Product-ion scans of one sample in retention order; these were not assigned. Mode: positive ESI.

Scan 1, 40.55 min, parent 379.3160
(361.3711,1.00) (343.4000,0.11) (225.2047,0.09) (319.1865,0.09) (362.3651,0.09) (281.3076,0.07) (323.0407,0.06) (321.3297,0.06) (333.3482,0.05) (137.1490,0.05)

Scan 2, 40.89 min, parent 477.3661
(128.9534,1.00) (405.3297,0.30) (181.9956,0.29) (459.4227,0.28) (95.0835,0.28) (263.8087,0.27) (431.4191,0.25) (331.1385,0.25) (457.4657,0.23) (190.2242,0.22)

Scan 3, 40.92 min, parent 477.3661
(459.5085,1.00) (460.4783,0.37) (417.3778,0.16) (419.3555,0.14) (433.2533,0.12) (441.2972,0.10) (421.3501,0.09) (435.7891,0.09) (392.0975,0.07) (458.4088,0.06)

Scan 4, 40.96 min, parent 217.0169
(157.0363,1.00) (199.1028,0.57) (154.9858,0.55) (173.0276,0.55) (174.9931,0.14) (111.0642,0.08) (158.0574,0.07) (115.0411,0.07) (161.1279,0.06) (114.1008,0.06)

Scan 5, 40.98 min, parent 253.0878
(235.1989,1.00) (210.9598,0.73) (193.0343,0.56) (195.0746,0.47) (196.1242,0.23) (217.1927,0.21) (236.2458,0.18) (169.0863,0.15) (174.9990,0.14) (197.1359,0.13)

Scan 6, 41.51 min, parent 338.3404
(321.3343,1.00) (303.2684,0.46) (320.2809,0.20) (268.1487,0.13) (226.2500,0.10) (240.2197,0.09) (254.2984,0.09) (282.3036,0.09) (184.1094,0.07) (114.1157,0.05)

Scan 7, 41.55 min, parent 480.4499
(463.4818,1.00) (462.4378,0.96) (396.2212,0.21) (420.4507,0.16) (444.5055,0.15) (435.4608,0.15) (421.2906,0.12) (423.4012,0.10) (393.2931,0.10) (445.4445,0.10)

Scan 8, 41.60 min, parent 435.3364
(417.3505,1.00) (85.0341,0.37) (277.1866,0.36) (418.3642,0.34) (141.0991,0.33) (276.2943,0.27) (291.1582,0.27) (127.0792,0.27) (128.0727,0.26) (295.1989,0.22)

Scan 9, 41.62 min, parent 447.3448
(289.1349,1.00) (141.0579,0.90) (391.2522,0.66) (429.4308,0.65) (431.1283,0.53) (307.1565,0.48) (85.0521,0.28) (430.3108,0.22) (99.1367,0.19) (381.4684,0.15)

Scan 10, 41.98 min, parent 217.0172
(156.9618,1.00) (173.0580,0.78) (199.0212,0.59) (155.0521,0.50) (157.9489,0.21) (175.9800,0.11) (128.9922,0.09) (189.2085,0.09) (111.0276,0.08) (147.0869,0.08)

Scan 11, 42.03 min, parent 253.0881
(235.2597,1.00) (211.0208,0.58) (195.0183,0.47) (193.0202,0.43) (59.0070,0.22) (236.2220,0.22) (196.1503,0.10) (207.2127,0.10) (194.2372,0.08) (123.1560,0.08)

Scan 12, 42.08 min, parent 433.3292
(289.0403,1.00) (141.0011,0.90) (127.0033,0.86) (275.0135,0.82) (85.0425,0.55) (293.1043,0.47) (307.1192,0.40) (99.0064,0.24) (148.8990,0.12) (415.4154,0.05)

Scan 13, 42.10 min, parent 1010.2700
(636.2175,1.00) (654.1875,0.33) (339.9805,0.10) (925.5828,0.03)

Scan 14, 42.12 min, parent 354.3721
(103.0028,1.00) (337.2667,0.54) (175.0375,0.48) (336.3248,0.21) (319.3838,0.12) (295.2613,0.11) (322.3939,0.08) (267.0349,0.06) (163.0954,0.05) (310.2301,0.05)

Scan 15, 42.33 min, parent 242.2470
(224.1309,1.00) (225.1902,0.99) (200.1174,0.35) (182.1205,0.23) (206.2355,0.17) (196.1590,0.17) (183.0081,0.14) (207.2386,0.13) (128.0447,0.13) (169.1131,0.11)

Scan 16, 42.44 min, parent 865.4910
(865.4939,1.00) (509.2026,0.59) (527.2133,0.37) (463.2188,0.34) (481.2290,0.30) (124.9372,0.13) (176.9919,0.08) (198.9743,0.06) (142.9481,0.06) (373.2107,0.05)

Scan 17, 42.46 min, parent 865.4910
(509.2853,1.00) (463.2847,0.40) (510.2755,0.18) (847.6534,0.06) (464.2620,0.06) (527.3647,0.04) (481.3655,0.03)

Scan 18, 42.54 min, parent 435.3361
(417.3398,1.00) (276.1130,0.69) (127.0224,0.64) (277.1269,0.63) (290.1400,0.57) (141.0515,0.52) (85.0682,0.47) (291.2375,0.43) (128.0240,0.36) (142.0410,0.29)

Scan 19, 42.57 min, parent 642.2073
(593.3223,1.00) (355.1228,0.93) (371.1093,0.76) (445.2153,0.67) (624.5974,0.57) (223.0441,0.34) (592.6271,0.33) (607.4060,0.27) (625.5923,0.27) (557.4191,0.17)

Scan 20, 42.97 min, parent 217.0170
(157.0368,1.00) (155.0227,0.79) (173.0033,0.74) (199.1420,0.58) (176.0290,0.13) (157.9756,0.12) (174.9997,0.10) (115.0350,0.09) (189.1705,0.07) (128.9919,0.07)

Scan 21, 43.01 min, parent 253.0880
(235.1285,1.00) (210.9672,0.62) (194.9860,0.55) (193.0128,0.36) (196.1283,0.35) (59.0503,0.26) (236.1770,0.12) (123.0070,0.12) (217.1386,0.10) (179.2135,0.05)

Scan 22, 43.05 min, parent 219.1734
(201.0877,1.00) (149.1517,0.50) (135.0880,0.46) (159.0507,0.42) (177.0985,0.38) (123.1217,0.28) (161.0247,0.24) (175.1052,0.23) (137.1329,0.22) (178.0185,0.19)

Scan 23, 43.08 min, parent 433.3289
(275.0391,1.00) (289.0588,0.96) (141.0073,0.79) (127.0120,0.71) (85.0358,0.42) (293.1100,0.30) (307.1298,0.28) (99.1109,0.22) (148.9303,0.20) (415.2706,0.06)

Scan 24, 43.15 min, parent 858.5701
(184.0730,1.00) (262.2522,0.65) (771.4902,0.11) (250.2516,0.10) (670.8577,0.06) (158.1767,0.06) (707.7637,0.06) (522.7245,0.06) (350.2435,0.06) (558.9780,0.05)

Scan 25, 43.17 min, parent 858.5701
(534.5426,1.00) (673.6552,0.98) (516.6207,0.72) (799.5692,0.65) (659.7374,0.59) (840.7681,0.37) (771.7079,0.31) (696.7090,0.27) (798.6192,0.23) (503.2842,0.23)

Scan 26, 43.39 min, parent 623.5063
(567.3622,1.00) (313.2639,0.18) (511.3340,0.13) (605.5208,0.07) (568.4127,0.04) (367.3212,0.04) (239.0743,0.04)

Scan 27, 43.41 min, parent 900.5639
(184.0739,1.00) (738.5261,0.78) (842.4952,0.58) (737.5430,0.54) (441.5135,0.42) (234.7586,0.39) (658.8786,0.35) (659.2175,0.34) (318.6816,0.32) (198.8065,0.32)

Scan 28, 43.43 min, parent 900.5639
(842.6564,1.00) (815.6754,0.94) (882.5266,0.80) (818.8812,0.66) (467.4250,0.64) (737.6530,0.58) (738.6844,0.49) (715.6655,0.45) (840.9459,0.40) (841.7862,0.38)

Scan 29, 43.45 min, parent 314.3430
(296.3459,1.00) (297.2584,0.29) (254.2617,0.04) (268.3105,0.03)

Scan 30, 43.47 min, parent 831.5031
(283.0043,1.00) (571.6200,0.30) (549.5640,0.29) (589.6092,0.05) (265.0513,0.04) (772.6631,0.03)

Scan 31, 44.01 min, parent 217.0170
(157.0088,1.00) (155.1397,0.73) (199.0473,0.63) (173.0623,0.59) (158.0206,0.13) (111.0999,0.08) (176.0178,0.07) (175.1881,0.06) (133.1283,0.05) (161.2032,0.05)

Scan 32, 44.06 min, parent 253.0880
(235.1630,1.00) (210.9970,0.77) (195.0330,0.60) (192.9937,0.54) (217.1971,0.18) (59.0590,0.17) (236.1463,0.17) (196.0753,0.16) (138.0855,0.13) (168.9946,0.09)

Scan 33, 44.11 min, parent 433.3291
(275.0810,1.00) (289.1266,0.90) (141.0501,0.63) (127.0531,0.50) (85.0315,0.31) (148.9373,0.31) (293.1240,0.15) (307.2503,0.15) (99.1388,0.15) (415.3954,0.06)

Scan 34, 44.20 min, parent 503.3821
(485.3972,1.00) (486.4315,0.44) (443.3230,0.19) (445.3618,0.12) (494.8118,0.12) (419.2091,0.11) (415.0310,0.11) (480.8640,0.11) (429.3261,0.10) (418.0501,0.10)

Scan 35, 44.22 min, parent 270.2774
(253.2795,1.00) (252.1953,0.61) (235.2815,0.16) (184.9475,0.12) (209.9899,0.10) (207.0909,0.09) (124.0959,0.07) (234.2203,0.06) (228.1089,0.06) (165.1217,0.06)

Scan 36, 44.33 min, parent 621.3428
(415.2097,1.00) (565.2751,0.70) (509.2554,0.22) (225.0122,0.17) (239.0394,0.16) (337.2849,0.15) (416.1899,0.14) (335.1499,0.11) (229.0580,0.11) (271.2200,0.08)

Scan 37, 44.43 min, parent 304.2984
(304.2992,1.00) (304.2606,0.15) (304.2128,0.01) (304.1808,0.01) (304.3734,0.01) (304.1957,0.01) (304.3571,0.01) (304.1640,0.01)

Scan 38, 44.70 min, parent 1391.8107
(1373.4523,1.00) (1360.1957,0.88) (1332.1919,0.76) (1333.4276,0.65) (1377.3877,0.65) (1015.5897,0.52) (1243.5447,0.51) (1356.0011,0.50) (1232.1993,0.50) (1336.1533,0.48)

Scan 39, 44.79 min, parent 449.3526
(309.1885,1.00) (308.2011,0.96) (142.0744,0.84) (141.0359,0.83) (290.1098,0.52) (291.1187,0.50) (431.3807,0.49) (99.0965,0.24) (307.1933,0.21) (289.1882,0.20)

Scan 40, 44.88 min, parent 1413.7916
(1413.8108,1.00) (1266.8395,0.06) (1267.8342,0.04) (901.7314,0.02) (1268.7985,0.01) (696.3288,0.01)

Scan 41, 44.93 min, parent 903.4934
(286.9339,1.00) (647.3500,0.07) (639.5882,0.06) (885.4420,0.05)

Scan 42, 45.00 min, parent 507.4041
(489.4392,1.00) (447.3942,0.18) (490.5170,0.17) (488.7803,0.11) (449.4900,0.11) (419.4093,0.10) (409.4115,0.10) (253.1288,0.06) (475.5229,0.05) (448.4080,0.05)

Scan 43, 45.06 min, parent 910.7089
(650.3138,1.00) (823.7913,0.59) (826.6735,0.55) (852.9765,0.55) (836.7990,0.52) (851.7031,0.51) (875.9932,0.39) (850.7771,0.39) (893.0732,0.38) (553.9740,0.35)

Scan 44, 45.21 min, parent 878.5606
(286.9424,1.00) (860.8329,0.21) (577.7614,0.14) (623.5095,0.11) (818.7397,0.11) (791.5930,0.09) (819.7421,0.09) (861.7552,0.07) (461.3292,0.06) (599.5311,0.06)

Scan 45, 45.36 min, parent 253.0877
(235.1421,1.00) (194.9715,0.90) (210.9803,0.87) (192.9519,0.57) (217.2149,0.22) (196.2087,0.21) (236.2951,0.16) (207.2112,0.16) (197.0577,0.14) (178.1894,0.11)

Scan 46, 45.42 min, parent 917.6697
(470.3305,1.00) (471.3339,0.61) (469.3278,0.49) (330.1813,0.07) (329.1712,0.06) (206.9833,0.06) (586.5760,0.06) (446.9937,0.05) (444.2570,0.05) (157.1762,0.05)

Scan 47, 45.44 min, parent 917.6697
(470.3532,1.00) (471.3547,0.60) (469.3511,0.56)

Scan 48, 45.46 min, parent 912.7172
(825.7010,1.00) (894.9718,0.79) (852.4712,0.53) (826.6608,0.51) (827.7642,0.45) (793.2128,0.38) (828.6799,0.37) (895.5884,0.26) (750.5566,0.26) (854.7170,0.23)

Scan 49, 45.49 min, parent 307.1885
(148.9453,1.00) (166.9928,0.34) (289.0818,0.23) (85.0456,0.21) (141.0336,0.16) (99.0260,0.09)

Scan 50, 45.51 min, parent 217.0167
(157.0509,1.00) (199.1223,0.71) (173.0452,0.64) (155.1278,0.38) (175.1125,0.10) (156.1454,0.06) (176.0221,0.05) (115.1306,0.04)

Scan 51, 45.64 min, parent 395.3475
(377.3561,1.00) (359.4311,0.23) (151.1941,0.14) (335.1782,0.12) (345.3883,0.11) (109.0933,0.10) (137.0815,0.10) (110.9911,0.09) (378.3629,0.06) (307.3355,0.06)

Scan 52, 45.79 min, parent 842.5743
(657.6923,1.00) (824.6768,0.71) (500.5472,0.51) (518.5400,0.46) (470.3461,0.33) (782.0103,0.30) (487.1956,0.29) (463.2683,0.29) (757.8242,0.28) (769.4924,0.27)

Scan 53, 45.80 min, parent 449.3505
(141.0407,1.00) (291.1163,0.90) (290.1359,0.89) (142.0416,0.89) (85.0136,0.45) (309.1595,0.44) (99.0169,0.38) (308.1816,0.36) (289.1617,0.36) (431.3820,0.25)

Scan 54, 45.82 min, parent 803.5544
(219.0884,1.00) (220.1091,0.83) (786.3362,0.41) (221.1161,0.19) (730.4653,0.08) (203.0564,0.06) (204.0655,0.05) (729.7230,0.04) (784.5787,0.04)

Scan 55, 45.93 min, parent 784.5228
(184.0730,1.00) (219.1740,0.12) (220.1772,0.05) (313.2737,0.05) (326.2755,0.04) (599.5025,0.03) (203.1431,0.03)

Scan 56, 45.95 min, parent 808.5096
(152.0066,1.00) (370.1735,0.95) (371.1765,0.72) (219.1743,0.66) (241.1562,0.51) (808.5126,0.48) (589.3430,0.38) (220.1777,0.34) (242.1596,0.26) (588.3404,0.14)

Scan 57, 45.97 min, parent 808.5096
(589.4310,1.00) (370.2216,0.48) (588.5071,0.46) (371.2122,0.36) (590.3904,0.30) (241.1167,0.08) (372.2030,0.06) (723.6260,0.05) (242.1440,0.05)

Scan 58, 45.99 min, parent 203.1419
(185.1419,1.00) (161.1290,0.64) (175.1434,0.56) (121.0730,0.36) (143.1107,0.31) (162.0184,0.30) (133.0745,0.27) (157.1622,0.22) (146.9846,0.15) (73.0997,0.12)

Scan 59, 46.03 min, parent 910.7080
(650.6576,1.00) (648.5649,0.54) (692.3879,0.33) (649.6675,0.31) (474.2161,0.30) (892.6471,0.29) (893.6945,0.18) (651.5937,0.17) (283.0442,0.15) (791.6301,0.13)

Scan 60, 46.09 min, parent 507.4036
(489.4712,1.00) (449.7977,0.15) (490.5038,0.13) (471.5099,0.12) (447.4701,0.10) (448.4469,0.06) (253.1993,0.06) (425.2299,0.05) (225.0210,0.04) (463.4950,0.04)

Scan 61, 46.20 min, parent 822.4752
(623.5649,1.00) (604.3520,0.82) (483.2450,0.34) (460.3210,0.32) (763.5944,0.29) (484.2469,0.29) (804.7548,0.25) (724.5810,0.23) (459.2616,0.22) (793.7156,0.16)

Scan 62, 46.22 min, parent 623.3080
(606.0914,1.00) (267.2038,0.69) (321.9789,0.41) (567.3049,0.23) (604.6565,0.11) (563.5900,0.08) (249.2413,0.06) (566.5513,0.05) (511.3536,0.05) (565.4789,0.04)

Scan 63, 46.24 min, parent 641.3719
(517.5213,1.00) (623.5900,0.95) (624.6147,0.79) (583.5128,0.27) (194.9689,0.19) (581.4567,0.17) (540.5903,0.15) (469.3538,0.14) (523.4904,0.13) (567.4035,0.11)

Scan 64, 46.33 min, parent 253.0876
(235.1581,1.00) (195.0435,1.00) (211.0021,0.70) (59.0777,0.43) (193.0064,0.38) (236.1682,0.21) (217.2048,0.10) (175.0091,0.10) (194.2127,0.09) (207.2077,0.08)

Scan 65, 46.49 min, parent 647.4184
(591.3581,1.00) (647.4212,0.98) (535.2963,0.53) (479.2337,0.06)

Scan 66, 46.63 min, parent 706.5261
(184.0199,1.00) (185.0008,0.29) (186.0136,0.11) (470.4030,0.03)

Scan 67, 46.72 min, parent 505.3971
(487.4452,1.00) (445.4726,0.21) (496.7350,0.14) (462.4615,0.13) (486.5785,0.11) (263.2409,0.11) (470.4614,0.09) (429.3229,0.09) (340.6676,0.08) (235.2590,0.08)

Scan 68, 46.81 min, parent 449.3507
(290.1591,1.00) (291.1391,0.91) (141.0329,0.81) (142.0380,0.63) (289.1309,0.41) (85.0597,0.35) (99.0464,0.27) (309.1805,0.23) (308.2135,0.21) (431.4041,0.18)

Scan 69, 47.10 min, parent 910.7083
(892.7279,1.00) (851.5610,0.74) (826.6493,0.69) (726.6108,0.65) (793.6058,0.62) (648.5795,0.56) (649.5284,0.54) (711.7075,0.52) (311.2513,0.50) (852.7499,0.48)

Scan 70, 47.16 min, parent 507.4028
(489.4734,1.00) (346.8649,0.55) (243.0150,0.50) (109.1003,0.47) (225.0052,0.44) (228.8986,0.40) (107.9594,0.37) (199.8706,0.37) (254.0951,0.35) (296.9240,0.34)

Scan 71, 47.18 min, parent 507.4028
(489.4388,1.00) (490.4426,0.32) (447.4413,0.23) (471.4447,0.17) (462.4353,0.14) (461.5151,0.12) (450.1205,0.12) (498.4693,0.11) (449.3559,0.11) (488.4611,0.08)

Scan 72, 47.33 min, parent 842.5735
(741.5422,1.00) (657.8622,0.35) (825.5450,0.26) (784.5488,0.19) (783.4603,0.17) (824.7859,0.16) (699.6442,0.14) (518.5693,0.14) (666.4866,0.14) (731.4191,0.13)

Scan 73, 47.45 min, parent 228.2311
(211.1302,1.00) (128.1373,0.77) (168.0283,0.62) (186.1575,0.25) (185.0577,0.25) (170.1254,0.21) (143.9757,0.21) (182.2220,0.16) (88.0880,0.13) (102.0641,0.11)

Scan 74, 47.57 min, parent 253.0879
(235.1443,1.00) (195.1053,0.61) (210.9792,0.59) (59.0128,0.34) (193.0778,0.31) (217.1599,0.21) (196.1977,0.19) (236.1040,0.18) (207.1611,0.08) (169.0043,0.07)

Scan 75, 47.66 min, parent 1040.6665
(1022.6599,1.00) (536.5086,0.34) (955.5013,0.21) (860.5540,0.18) (878.5147,0.13) (929.6127,0.10) (956.4055,0.09) (922.5550,0.09) (980.7767,0.06) (698.7573,0.05)

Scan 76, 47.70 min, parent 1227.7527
(1209.8811,1.00) (1065.8157,0.69) (1142.6884,0.65) (1127.8711,0.62) (1140.8043,0.61) (1210.5425,0.58) (667.7121,0.51) (1183.1295,0.50) (1084.8710,0.42) (1100.1647,0.40)

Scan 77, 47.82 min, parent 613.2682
(596.1614,1.00) (239.1721,0.51) (327.2820,0.49) (339.9906,0.29) (594.7760,0.06)

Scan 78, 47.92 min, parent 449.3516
(290.1230,1.00) (291.0936,0.92) (309.1348,0.86) (141.0229,0.85) (148.9182,0.71) (142.0577,0.69) (308.1628,0.66) (149.9040,0.52) (289.0657,0.43) (85.0497,0.36)

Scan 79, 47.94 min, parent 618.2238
(599.5633,1.00) (600.5194,0.92) (559.6178,0.21) (601.4255,0.17) (544.3995,0.12) (558.4565,0.08) (583.6963,0.08) (574.4782,0.08) (560.6067,0.07) (529.4020,0.07)

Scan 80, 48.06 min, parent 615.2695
(598.3558,1.00) (597.7080,0.45) (328.3623,0.40) (239.2547,0.36) (342.0328,0.23) (241.2437,0.14) (240.2155,0.13) (329.3614,0.09) (340.1037,0.08) (341.0336,0.07)

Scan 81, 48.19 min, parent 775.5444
(184.0730,1.00) (339.2887,0.17) (185.0769,0.11)

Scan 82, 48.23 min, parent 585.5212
(529.3694,1.00) (269.1842,0.33) (203.1203,0.12) (287.1991,0.10) (473.3884,0.09) (567.5002,0.09) (281.1918,0.09) (353.2837,0.06) (271.2588,0.06) (299.3168,0.06)

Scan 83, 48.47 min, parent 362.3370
(362.3382,1.00) (344.3202,0.22) (345.3067,0.19) (306.2314,0.09) (307.1641,0.05) (320.1942,0.05) (278.3181,0.04) (304.3212,0.04) (318.3594,0.04) (243.2067,0.04)

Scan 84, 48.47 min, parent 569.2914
(457.1680,1.00) (401.1055,0.18) (513.2303,0.15)

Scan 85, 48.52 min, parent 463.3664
(351.1217,1.00) (445.4109,0.93) (290.0946,0.78) (291.0756,0.68) (305.2339,0.62) (141.0303,0.62) (142.0179,0.58) (304.2135,0.49) (99.0152,0.47) (165.0634,0.47)

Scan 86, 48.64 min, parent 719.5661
(183.9739,1.00) (701.5948,0.20)

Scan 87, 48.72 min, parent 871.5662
(283.0182,1.00) (611.5406,0.72) (505.2319,0.24) (261.0359,0.19) (313.2519,0.18) (589.5117,0.16) (369.2798,0.16) (184.0729,0.15) (295.2407,0.12) (287.2392,0.11)

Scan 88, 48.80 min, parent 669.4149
(651.7020,1.00) (611.3961,0.80) (545.5932,0.33) (609.4846,0.32) (650.9050,0.26) (652.5377,0.23) (595.3362,0.23) (281.1335,0.19) (593.4595,0.17) (525.4850,0.17)

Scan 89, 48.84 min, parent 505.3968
(487.4948,1.00) (488.5421,0.27) (445.4283,0.17) (497.0080,0.16) (447.4857,0.12) (449.4715,0.11) (448.4902,0.09) (459.5273,0.08) (469.4514,0.07) (433.4514,0.06)

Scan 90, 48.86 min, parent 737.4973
(719.6876,1.00) (482.4304,0.81) (483.4284,0.71) (184.0772,0.63) (639.5373,0.47) (596.5614,0.41) (679.6118,0.38) (678.5408,0.34) (677.5357,0.29) (718.7167,0.24)

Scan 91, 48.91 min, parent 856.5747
(184.0069,1.00) (769.6365,0.34) (838.5585,0.26) (671.5213,0.17) (184.9825,0.16) (839.4109,0.16) (797.5936,0.13) (796.7797,0.11) (798.7800,0.08) (810.5504,0.08)

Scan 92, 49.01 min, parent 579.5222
(266.2027,1.00) (265.1943,0.92) (240.2042,0.44) (239.1974,0.41) (504.5152,0.25) (322.2545,0.24) (248.2098,0.19) (321.2516,0.19) (247.2126,0.17) (561.5096,0.15)

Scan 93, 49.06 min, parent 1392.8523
(1374.4277,1.00) (863.1709,0.52) (1375.2725,0.37) (1276.8575,0.36) (493.7268,0.35) (860.6925,0.34) (831.6783,0.33) (558.5788,0.32) (730.7618,0.31) (1137.5333,0.31)

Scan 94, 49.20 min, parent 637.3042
(371.0815,1.00) (581.2866,0.31) (579.6202,0.12) (619.5844,0.05)

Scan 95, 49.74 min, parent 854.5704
(795.6506,1.00) (767.5657,0.42) (183.9725,0.32) (837.5524,0.22) (794.6230,0.19) (836.5641,0.19) (655.5894,0.14) (796.8209,0.09) (671.5980,0.08) (669.6241,0.06)

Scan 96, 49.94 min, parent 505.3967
(433.3654,1.00) (109.1007,0.71) (364.0461,0.67) (128.0822,0.63) (95.0856,0.60) (161.1647,0.56) (275.1512,0.53)

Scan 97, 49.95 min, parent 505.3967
(487.5013,1.00) (488.4319,0.28) (496.8216,0.17) (445.4729,0.17) (433.5263,0.15) (486.5484,0.12) (447.5318,0.12) (497.5897,0.10) (459.6593,0.05) (477.5554,0.05)

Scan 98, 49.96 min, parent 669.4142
(499.2388,1.00) (555.3013,0.71) (556.3049,0.30) (500.2409,0.18) (250.2523,0.17) (611.3665,0.17) (251.2556,0.09) (612.3643,0.07) (464.7233,0.06) (289.0988,0.05)

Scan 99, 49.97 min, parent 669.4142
(611.4944,1.00) (651.5970,0.49) (652.6537,0.17) (489.5814,0.15) (593.5472,0.10) (609.5274,0.09) (250.2986,0.07) (372.1973,0.06) (295.2980,0.06) (612.3159,0.05)

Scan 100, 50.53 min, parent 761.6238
(183.9872,1.00) (184.9676,0.14) (703.7542,0.08) (576.5221,0.07) (743.9154,0.05) (663.5132,0.05) (702.5526,0.03)

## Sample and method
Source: Homo sapiens
Mass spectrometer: LTQ Orbitrap Velos
Study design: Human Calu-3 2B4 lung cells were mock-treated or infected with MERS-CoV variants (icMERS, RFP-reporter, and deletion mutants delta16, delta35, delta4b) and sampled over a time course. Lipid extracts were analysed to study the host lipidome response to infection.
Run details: material: Calu-3 2B4 cells; method: lipidomics, positive mode; time: 3 hours; treatment: mock infection
Study: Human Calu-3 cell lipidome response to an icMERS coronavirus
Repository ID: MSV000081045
